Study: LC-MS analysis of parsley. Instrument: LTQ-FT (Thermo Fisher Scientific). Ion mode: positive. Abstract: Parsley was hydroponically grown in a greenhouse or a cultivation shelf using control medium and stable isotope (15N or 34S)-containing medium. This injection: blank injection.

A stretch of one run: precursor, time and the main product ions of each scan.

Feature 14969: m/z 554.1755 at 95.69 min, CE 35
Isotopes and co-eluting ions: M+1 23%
```
1. [535.2691,100]
2. [536.4208,90]
3. [465.1979,32]
4. [493.3554,30]
5. [495.2520,28]
6. [367.1251,26]
7. [494.4396,25]
8. [537.2462,25]
9. [479.3251,23]
10. [381.3367,23]
```

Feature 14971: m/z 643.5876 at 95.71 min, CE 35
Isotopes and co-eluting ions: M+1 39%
```
1. [625.6456,100]
2. [583.3728,60]
3. [585.6707,55]
4. [513.2024,50]
5. [455.3748,28]
6. [569.3513,27]
7. [376.9496,27]
8. [555.5339,26]
9. [297.3323,26]
10. [611.2080,25]
```

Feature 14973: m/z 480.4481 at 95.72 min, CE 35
```
1. [393.3047,100]
2. [423.1751,78]
3. [392.3527,69]
4. [422.4218,62]
5. [463.4302,60]
6. [340.3629,44]
7. [434.2633,38]
8. [293.2976,27]
9. [256.1276,27]
10. [406.4702,26]
```

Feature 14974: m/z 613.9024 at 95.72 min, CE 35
```
1. [595.3540,100]
2. [596.6081,62]
3. [539.3856,43]
4. [383.3511,42]
5. [337.0799,34]
6. [367.2379,34]
7. [553.5007,34]
8. [393.4429,33]
9. [525.3919,31]
10. [397.1050,28]
```

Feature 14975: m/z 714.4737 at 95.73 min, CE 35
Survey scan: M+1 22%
```
1. [696.1373,100]
2. [697.5629,47]
3. [655.7907,43]
4. [652.2971,40]
5. [582.3889,37]
6. [421.1440,37]
7. [237.0707,35]
8. [557.1024,33]
9. [552.5023,29]
10. [213.0826,28]
```

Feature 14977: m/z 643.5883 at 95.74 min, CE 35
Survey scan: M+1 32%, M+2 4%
```
1. [625.3502,100]
2. [626.1085,49]
3. [555.5926,42]
4. [585.3774,37]
5. [481.3164,33]
6. [439.3768,33]
7. [594.0013,32]
8. [607.6035,29]
9. [599.5062,29]
10. [513.1885,28]
```

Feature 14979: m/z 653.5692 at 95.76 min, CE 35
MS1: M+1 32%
```
1. [635.5115,100]
2. [383.3509,23]
3. [593.4338,19]
4. [579.4772,13]
5. [409.4063,13]
6. [349.3871,12]
7. [607.2068,11]
8. [479.2656,11]
9. [449.3505,11]
10. [401.2943,10]
```

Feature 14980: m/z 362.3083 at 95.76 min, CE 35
```
1. [344.2373,100]
2. [344.8836,85]
3. [169.0923,32]
4. [316.2851,25]
5. [260.1782,17]
6. [274.2360,17]
7. [305.1066,17]
8. [317.2061,16]
9. [327.2317,16]
10. [330.8643,15]
```

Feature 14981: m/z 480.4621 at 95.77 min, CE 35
```
1. [462.3272,100]
2. [422.4554,72]
3. [463.1691,72]
4. [420.2739,64]
5. [434.3282,47]
6. [421.4912,41]
7. [418.8362,22]
8. [298.2598,22]
9. [445.3860,20]
10. [437.3185,18]
```

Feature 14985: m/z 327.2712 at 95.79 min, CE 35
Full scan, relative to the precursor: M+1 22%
```
1. [311.2945,100]
2. [255.1682,30]
3. [252.9630,14]
4. [137.0428,9]
5. [250.9133,9]
6. [181.0903,8]
7. [283.2744,7]
8. [183.1773,6]
9. [196.9915,6]
10. [239.0349,6]
```

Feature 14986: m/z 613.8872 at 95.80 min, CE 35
```
1. [595.3880,100]
2. [596.3569,75]
3. [553.3835,43]
4. [525.1893,40]
5. [578.3672,28]
6. [351.2848,28]
7. [409.1144,25]
8. [481.2178,25]
9. [410.9598,24]
10. [281.1873,23]
```

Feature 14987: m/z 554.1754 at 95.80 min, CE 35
```
1. [535.3010,100]
2. [479.5466,64]
3. [493.2262,52]
4. [536.5012,50]
5. [381.3868,40]
6. [507.9581,40]
7. [517.4838,39]
8. [379.4393,38]
9. [422.8895,36]
10. [351.1106,36]
```

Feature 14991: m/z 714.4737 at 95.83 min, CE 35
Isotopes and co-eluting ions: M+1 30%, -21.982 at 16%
```
1. [696.2396,100]
2. [697.3459,68]
3. [695.4003,38]
4. [524.2120,28]
5. [461.1833,25]
6. [479.2013,23]
7. [611.8780,23]
8. [441.7652,20]
9. [661.1962,20]
10. [626.4230,17]
```

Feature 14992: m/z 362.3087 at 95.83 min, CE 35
```
1. [344.3710,100]
2. [345.1622,50]
3. [152.9374,30]
4. [288.1503,18]
5. [312.9621,17]
6. [134.0997,15]
7. [122.8542,14]
8. [171.1660,14]
9. [320.2370,14]
10. [186.9208,12]
```

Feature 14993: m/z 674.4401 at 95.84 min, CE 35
```
1. [656.7314,100]
2. [655.6439,92]
3. [639.1795,62]
4. [638.2744,49]
5. [629.8536,47]
6. [612.6110,39]
7. [307.3256,32]
8. [613.8829,31]
9. [574.5667,30]
10. [431.0010,28]
```

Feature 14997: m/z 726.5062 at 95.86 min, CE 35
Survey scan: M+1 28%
```
1. [597.5377,100]
2. [709.0607,57]
3. [708.2369,48]
4. [393.2399,19]
5. [691.3151,18]
6. [255.1992,16]
7. [666.4086,15]
8. [440.6769,12]
9. [625.8083,12]
10. [596.2190,11]
```

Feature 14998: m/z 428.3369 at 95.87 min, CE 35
```
1. [410.2810,100]
2. [379.3569,25]
3. [411.3765,20]
4. [354.3099,18]
5. [392.4237,18]
6. [237.7563,17]
7. [384.4043,13]
8. [239.1878,11]
9. [382.0592,11]
10. [295.1898,11]
```

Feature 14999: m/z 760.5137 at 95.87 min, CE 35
```
1. [742.6790,100]
2. [725.1541,43]
3. [742.0248,38]
4. [472.3680,31]
5. [480.7391,27]
6. [386.1899,25]
7. [700.0621,24]
8. [702.2746,24]
9. [546.2993,23]
10. [680.8412,23]
```

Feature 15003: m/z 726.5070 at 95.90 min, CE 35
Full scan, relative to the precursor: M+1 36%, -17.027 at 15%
```
1. [597.5458,100]
2. [708.8013,48]
3. [639.3531,20]
4. [640.5258,19]
5. [682.6307,18]
6. [709.4043,18]
7. [666.6094,18]
8. [343.7077,12]
9. [293.2102,11]
10. [691.6984,11]
```

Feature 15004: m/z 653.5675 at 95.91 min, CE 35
```
1. [635.4354,100]
2. [383.3966,23]
3. [409.2407,13]
4. [593.3575,10]
5. [309.0464,9]
6. [293.1697,9]
7. [347.1995,8]
8. [565.3964,8]
9. [389.2486,8]
10. [365.1407,7]
```

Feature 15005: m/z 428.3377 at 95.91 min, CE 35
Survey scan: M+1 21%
```
1. [410.3221,100]
2. [411.2261,36]
3. [340.0803,19]
4. [354.2399,17]
5. [370.2272,17]
6. [355.2721,16]
7. [393.3017,15]
8. [296.2581,15]
9. [368.3524,14]
10. [339.1306,9]
```

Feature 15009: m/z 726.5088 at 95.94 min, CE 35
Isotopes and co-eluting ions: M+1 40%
```
1. [708.6263,100]
2. [597.5698,91]
3. [690.8784,28]
4. [665.7322,22]
5. [639.4227,22]
6. [707.3590,21]
7. [638.5260,19]
8. [477.5208,18]
9. [377.3456,17]
10. [709.6772,16]
```

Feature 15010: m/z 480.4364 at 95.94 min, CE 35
```
1. [420.4520,100]
2. [462.2798,98]
3. [463.2614,76]
4. [393.2756,49]
5. [423.2684,47]
6. [422.3333,40]
7. [436.6776,39]
8. [366.4153,38]
9. [250.1818,34]
10. [405.2032,33]
```

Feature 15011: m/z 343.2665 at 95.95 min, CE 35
```
1. [325.2250,100]
2. [255.1715,4]
3. [211.1685,4]
4. [326.3052,3]
5. [123.0837,3]
6. [247.2228,3]
7. [249.2386,3]
8. [283.2834,2]
9. [183.0587,2]
10. [301.3267,2]
```

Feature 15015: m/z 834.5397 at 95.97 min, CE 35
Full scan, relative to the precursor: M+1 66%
```
1. [573.4120,100]
2. [591.2659,77]
3. [817.3572,58]
4. [313.3285,54]
5. [539.2643,46]
6. [816.3987,41]
7. [335.3538,32]
8. [799.2706,28]
9. [561.3245,22]
10. [590.4542,19]
```

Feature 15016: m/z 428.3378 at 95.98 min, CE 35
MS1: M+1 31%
```
1. [324.4038,100]
2. [410.2841,51]
3. [382.4037,38]
4. [411.0545,35]
5. [379.1782,31]
6. [325.2482,28]
7. [397.0881,25]
8. [279.8199,25]
9. [295.0482,20]
10. [267.2318,19]
```

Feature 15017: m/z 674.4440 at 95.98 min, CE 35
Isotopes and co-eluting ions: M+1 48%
```
1. [656.3322,100]
2. [613.8869,75]
3. [657.4239,60]
4. [655.2964,53]
5. [612.8030,33]
6. [633.9589,31]
7. [585.5707,31]
8. [569.1019,30]
9. [628.1538,29]
10. [638.1053,29]
```

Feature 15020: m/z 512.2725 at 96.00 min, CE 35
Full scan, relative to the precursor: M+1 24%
```
1. [494.3651,100]
2. [452.7381,62]
3. [323.0796,43]
4. [476.2686,42]
5. [438.3641,36]
6. [476.9015,24]
7. [277.1087,23]
8. [489.3047,22]
9. [495.2972,22]
10. [395.3516,22]
```

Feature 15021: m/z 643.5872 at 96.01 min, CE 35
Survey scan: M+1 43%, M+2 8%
```
1. [626.4579,100]
2. [609.2599,74]
3. [627.4431,65]
4. [570.6376,45]
5. [556.2493,41]
6. [621.5098,38]
7. [513.2788,35]
8. [608.4787,34]
9. [398.3082,29]
10. [587.5914,28]
```

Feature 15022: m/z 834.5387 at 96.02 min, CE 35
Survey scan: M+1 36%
```
1. [573.4689,100]
2. [817.3908,67]
3. [591.4453,62]
4. [816.4313,54]
5. [313.3100,40]
6. [335.2401,33]
7. [799.4476,28]
8. [539.3110,26]
9. [261.1735,16]
10. [781.4557,12]
```

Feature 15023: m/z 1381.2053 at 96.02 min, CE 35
```
1. [647.4675,100]
2. [1136.5000,62]
3. [906.2086,61]
4. [1251.3875,52]
5. [1062.5054,47]
6. [1050.7395,43]
7. [1272.6299,42]
8. [932.4545,21]
```

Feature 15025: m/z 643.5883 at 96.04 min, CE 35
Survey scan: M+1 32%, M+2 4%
```
1. [626.4156,100]
2. [627.3466,55]
3. [609.2975,38]
4. [421.7645,24]
5. [590.0026,22]
6. [576.8713,22]
7. [595.0180,21]
8. [340.7172,20]
9. [591.0376,18]
10. [556.4702,17]
```

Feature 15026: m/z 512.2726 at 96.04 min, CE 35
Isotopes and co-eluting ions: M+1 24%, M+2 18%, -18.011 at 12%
```
1. [495.3196,100]
2. [494.3939,92]
3. [463.3344,84]
4. [452.0660,70]
5. [421.3774,63]
6. [370.4238,62]
7. [406.8522,59]
8. [414.1938,53]
9. [408.4495,50]
10. [481.5181,49]
```

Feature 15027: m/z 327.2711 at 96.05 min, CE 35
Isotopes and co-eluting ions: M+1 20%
```
1. [310.1516,100]
2. [310.9813,7]
3. [250.2883,7]
4. [282.1871,7]
5. [297.0578,5]
6. [292.2284,4]
7. [214.1991,3]
8. [228.1259,3]
9. [249.0899,3]
10. [157.1094,3]
```

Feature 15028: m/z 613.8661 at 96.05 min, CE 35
```
1. [595.1031,100]
2. [595.8865,100]
3. [577.5086,95]
4. [539.1208,63]
5. [525.2245,52]
6. [279.2897,48]
7. [553.4950,45]
8. [596.5703,44]
9. [568.4006,43]
10. [578.3129,40]
```

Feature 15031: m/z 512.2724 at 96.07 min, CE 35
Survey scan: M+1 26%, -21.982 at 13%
```
1. [494.5574,100]
2. [452.1932,37]
3. [454.4024,35]
4. [481.1215,26]
5. [252.2925,22]
6. [295.3489,20]
7. [371.3769,19]
8. [421.2972,18]
9. [225.2519,16]
10. [465.6533,15]
```

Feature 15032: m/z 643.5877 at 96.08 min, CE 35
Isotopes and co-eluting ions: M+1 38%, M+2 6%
```
1. [627.3958,100]
2. [626.4016,62]
3. [595.3287,43]
4. [422.4633,28]
5. [405.2435,25]
6. [543.9499,24]
7. [366.6749,24]
8. [498.3989,24]
9. [459.4861,22]
10. [573.2482,22]
```

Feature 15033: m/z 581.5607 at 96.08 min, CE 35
```
1. [563.4017,100]
2. [521.4092,59]
3. [507.3817,24]
4. [337.2587,23]
5. [351.2855,20]
6. [465.1750,20]
7. [481.2509,20]
8. [379.1648,19]
9. [479.3643,19]
10. [523.3181,18]
```

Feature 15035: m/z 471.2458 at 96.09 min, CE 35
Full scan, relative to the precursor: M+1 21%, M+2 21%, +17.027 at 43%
```
1. [429.9947,100]
2. [218.0196,54]
3. [435.2597,45]
4. [383.2043,44]
5. [339.3085,43]
6. [397.2200,41]
7. [453.4026,38]
8. [421.4196,34]
9. [403.3020,25]
10. [452.5163,22]
```

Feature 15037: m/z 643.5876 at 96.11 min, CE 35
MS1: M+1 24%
```
1. [625.4715,100]
2. [555.3209,25]
3. [525.3392,25]
4. [585.4263,23]
5. [626.3746,21]
6. [337.3754,20]
7. [590.1671,20]
8. [581.1871,18]
9. [397.3926,18]
10. [569.1321,18]
```

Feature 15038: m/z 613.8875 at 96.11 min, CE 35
```
1. [596.1678,100]
2. [595.4133,88]
3. [367.2266,79]
4. [596.8744,71]
5. [539.2638,62]
6. [553.2013,62]
7. [525.4158,48]
8. [365.1564,48]
9. [481.1005,45]
10. [441.1890,44]
```

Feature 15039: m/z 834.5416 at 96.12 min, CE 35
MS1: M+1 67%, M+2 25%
```
1. [817.3132,100]
2. [573.5880,82]
3. [591.3178,72]
4. [313.3752,50]
5. [335.3017,50]
6. [561.3400,42]
7. [799.3402,41]
8. [781.5655,39]
9. [539.2756,33]
10. [816.4653,16]
```

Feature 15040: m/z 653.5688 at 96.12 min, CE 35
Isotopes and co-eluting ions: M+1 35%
```
1. [635.3444,100]
2. [383.3517,24]
3. [523.1967,17]
4. [579.2699,15]
5. [389.3732,11]
6. [200.9551,11]
7. [407.4220,10]
8. [421.2943,9]
9. [593.5034,9]
10. [607.3174,8]
```

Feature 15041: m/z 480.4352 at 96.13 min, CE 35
```
1. [462.4301,100]
2. [421.2128,57]
3. [420.4940,52]
4. [423.4639,42]
5. [463.4030,25]
6. [422.2794,22]
7. [419.2535,21]
8. [367.2751,20]
9. [367.9625,20]
10. [321.9454,18]
```

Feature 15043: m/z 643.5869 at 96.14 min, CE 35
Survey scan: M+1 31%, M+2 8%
```
1. [625.3054,100]
2. [451.4181,59]
3. [599.5524,39]
4. [607.8502,36]
5. [551.7551,32]
6. [239.0693,29]
7. [583.4051,26]
8. [569.3204,24]
9. [513.4946,24]
10. [379.4355,20]
```

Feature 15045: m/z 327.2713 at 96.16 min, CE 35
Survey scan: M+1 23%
```
1. [311.1541,100]
2. [255.1752,29]
3. [183.0876,18]
4. [253.0220,17]
5. [197.1055,10]
6. [283.0177,9]
7. [251.1308,9]
8. [181.1319,9]
9. [249.2112,8]
10. [293.2198,8]
```

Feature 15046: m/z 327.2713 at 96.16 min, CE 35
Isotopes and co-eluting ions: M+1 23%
```
1. [310.1426,100]
2. [250.1949,7]
3. [282.3185,6]
4. [214.1233,5]
5. [228.2313,3]
6. [297.1776,3]
7. [129.0280,3]
8. [310.9830,3]
9. [143.0136,3]
10. [130.1082,2]
```

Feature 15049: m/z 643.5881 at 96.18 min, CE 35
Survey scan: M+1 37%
```
1. [625.4900,100]
2. [585.4334,44]
3. [583.4235,41]
4. [569.2094,28]
5. [607.5522,28]
6. [555.3610,27]
7. [513.2172,25]
8. [423.3273,24]
9. [335.3349,23]
10. [626.5029,23]
```

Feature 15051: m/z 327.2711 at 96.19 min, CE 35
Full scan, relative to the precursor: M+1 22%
```
1. [311.2805,100]
2. [255.1052,30]
3. [252.9619,14]
4. [251.0842,10]
5. [197.0348,10]
6. [183.0660,9]
7. [181.0972,9]
8. [283.2501,7]
9. [171.0158,5]
10. [293.3559,4]
```

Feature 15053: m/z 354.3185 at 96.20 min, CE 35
```
1. [336.3229,100]
2. [313.2314,34]
3. [331.1510,8]
4. [318.1282,5]
5. [295.2097,3]
6. [293.9697,2]
7. [208.9922,2]
8. [320.3014,2]
9. [308.3091,2]
10. [296.1421,1]
```

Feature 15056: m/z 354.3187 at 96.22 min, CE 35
```
1. [336.3812,100]
2. [313.3331,41]
3. [331.0942,16]
4. [337.4117,4]
5. [318.2441,3]
6. [326.3403,2]
7. [295.3464,2]
8. [209.9956,2]
9. [278.2915,2]
10. [327.2758,1]
```

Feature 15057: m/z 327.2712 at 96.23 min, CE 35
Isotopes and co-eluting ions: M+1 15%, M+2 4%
```
1. [311.1359,100]
2. [255.1380,21]
3. [252.9710,19]
4. [293.2523,9]
5. [183.1089,8]
6. [215.2654,7]
7. [197.0152,6]
8. [283.2130,6]
9. [122.8850,6]
10. [181.1024,5]
```

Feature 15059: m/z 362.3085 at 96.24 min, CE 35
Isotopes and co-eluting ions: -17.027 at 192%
```
1. [344.2786,100]
2. [309.2057,56]
3. [345.0811,44]
4. [299.0471,19]
5. [319.2444,19]
6. [316.2769,14]
7. [305.9971,10]
8. [168.8639,10]
9. [173.9741,8]
10. [326.8676,8]
```

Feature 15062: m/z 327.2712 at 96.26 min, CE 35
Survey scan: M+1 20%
```
1. [310.1660,100]
2. [250.1978,8]
3. [282.2332,4]
4. [228.1941,4]
5. [129.9883,3]
6. [214.0878,3]
7. [249.2782,3]
8. [297.1258,3]
9. [129.0340,3]
10. [292.1964,3]
```

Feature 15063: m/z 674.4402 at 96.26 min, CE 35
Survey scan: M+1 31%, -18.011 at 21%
```
1. [656.4908,100]
2. [613.6385,62]
3. [655.4024,46]
4. [615.5818,39]
5. [574.3278,27]
6. [585.3282,22]
7. [388.1812,20]
8. [614.5582,19]
9. [541.5212,19]
10. [412.4786,18]
```

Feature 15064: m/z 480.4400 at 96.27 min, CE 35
```
1. [463.3588,100]
2. [462.3341,83]
3. [423.4330,53]
4. [422.3387,47]
5. [421.3816,45]
6. [407.1063,41]
7. [419.4950,31]
8. [445.2104,30]
9. [393.3969,27]
10. [437.8787,22]
```

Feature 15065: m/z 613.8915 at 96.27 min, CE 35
```
1. [596.0173,100]
2. [595.2827,71]
3. [553.3030,64]
4. [539.3188,53]
5. [351.2174,41]
6. [423.0364,40]
7. [294.9558,39]
8. [577.0951,36]
9. [596.8312,35]
10. [409.3844,34]
```

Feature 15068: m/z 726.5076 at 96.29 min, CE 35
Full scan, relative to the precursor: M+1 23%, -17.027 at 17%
```
1. [709.2286,100]
2. [597.2513,93]
3. [708.4032,83]
4. [607.8209,25]
5. [597.9222,24]
6. [666.4846,24]
7. [690.3502,19]
8. [582.2977,18]
9. [486.5815,16]
10. [386.2920,16]
```

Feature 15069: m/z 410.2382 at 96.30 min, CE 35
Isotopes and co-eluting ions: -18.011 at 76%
```
1. [392.2530,100]
2. [391.4197,65]
3. [352.3941,28]
4. [350.3568,20]
5. [332.3335,12]
6. [351.3586,11]
7. [222.9532,11]
8. [348.3495,10]
9. [309.1751,8]
10. [341.7946,8]
```

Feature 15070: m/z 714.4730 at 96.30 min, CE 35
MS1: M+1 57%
```
1. [695.8668,100]
2. [697.6081,85]
3. [696.8192,79]
4. [335.2838,37]
5. [640.3522,34]
6. [452.5201,33]
7. [636.7321,33]
8. [626.4604,33]
9. [445.1879,31]
10. [661.5193,29]
```
